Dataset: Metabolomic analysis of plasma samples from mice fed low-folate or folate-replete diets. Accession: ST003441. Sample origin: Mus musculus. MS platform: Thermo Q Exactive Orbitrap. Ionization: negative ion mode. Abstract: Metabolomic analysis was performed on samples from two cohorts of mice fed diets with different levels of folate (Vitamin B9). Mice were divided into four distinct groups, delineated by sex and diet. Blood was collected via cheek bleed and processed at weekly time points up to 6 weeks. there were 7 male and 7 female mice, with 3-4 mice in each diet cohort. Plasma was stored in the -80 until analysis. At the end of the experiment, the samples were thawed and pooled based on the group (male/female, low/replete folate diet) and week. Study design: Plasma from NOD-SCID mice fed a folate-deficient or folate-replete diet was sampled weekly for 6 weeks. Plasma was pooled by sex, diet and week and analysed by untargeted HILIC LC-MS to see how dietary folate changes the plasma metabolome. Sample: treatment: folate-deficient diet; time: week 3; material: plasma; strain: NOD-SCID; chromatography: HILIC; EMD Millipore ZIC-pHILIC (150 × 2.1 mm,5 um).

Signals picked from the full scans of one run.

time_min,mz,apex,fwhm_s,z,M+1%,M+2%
17.99,683.443,1.6e5,19,-,-,-
17.99,719.266,1.5e5,12,-,-,-
17.99,739.262,1.5e5,23,-,-,-
17.99,613.301,1.4e5,15,-,-,-
17.99,548.829,1.4e5,12,-,-,-
17.99,185.976,1.1e5,9,-,-,-
17.99,91.639,8.3e4,21,-,-,-
17.99,286.891,7.7e4,14,-,-,-
17.99,163.994,7.6e4,10,-,-,-
17.99,246.898,6.6e4,15,-,-,-
17.99,100.219,6.1e4,8,-,-,-
17.99,188.872,5.1e4,14,-,-,-
18.01,228.942,2.1e5,20,-,-,-
18.01,825.230,1.3e5,23,-,-,-
18.01,860.387,1.3e5,19,-,-,-
18.01,334.914,1.3e5,9,-,-,-
18.01,142.983,1.2e5,22,-,-,-
18.01,633.798,1.1e5,9,-,-,-
18.01,527.331,6.5e4,14,-,-,-
18.01,180.927,6.4e4,20,-,-,-
18.01,144.111,6.1e4,9,-,-,-
18.01,306.922,5.5e4,16,-,-,-
18.03,526.829,3.2e5,19,-,-,-
18.03,123.971,3.2e5,20,-,-,-
18.03,124.972,2.4e5,16,-,-,-
18.03,547.828,2.1e5,14,-,-,-
18.03,122.972,1.9e5,19,-,-,-
18.03,208.955,1.9e5,17,-,-,-
18.03,560.318,1.5e5,14,-,-,-
18.03,141.982,1.4e5,20,-,-,-
18.03,162.970,1.2e5,10,-,-,-
18.03,312.012,1.0e5,23,-,-,-
18.03,156.955,9.3e4,16,-,-,-
18.03,580.314,9.2e4,6,-,-,-
18.03,102.990,9.1e4,17,-,-,-
18.03,200.958,6.7e4,26,-,-,-
18.03,140.985,5.1e4,15,-,-,-
18.03,76.200,3.6e4,13,-,-,-
18.05,188.933,1.8e5,15,-,-,-
18.05,270.929,1.8e5,14,-,-,-
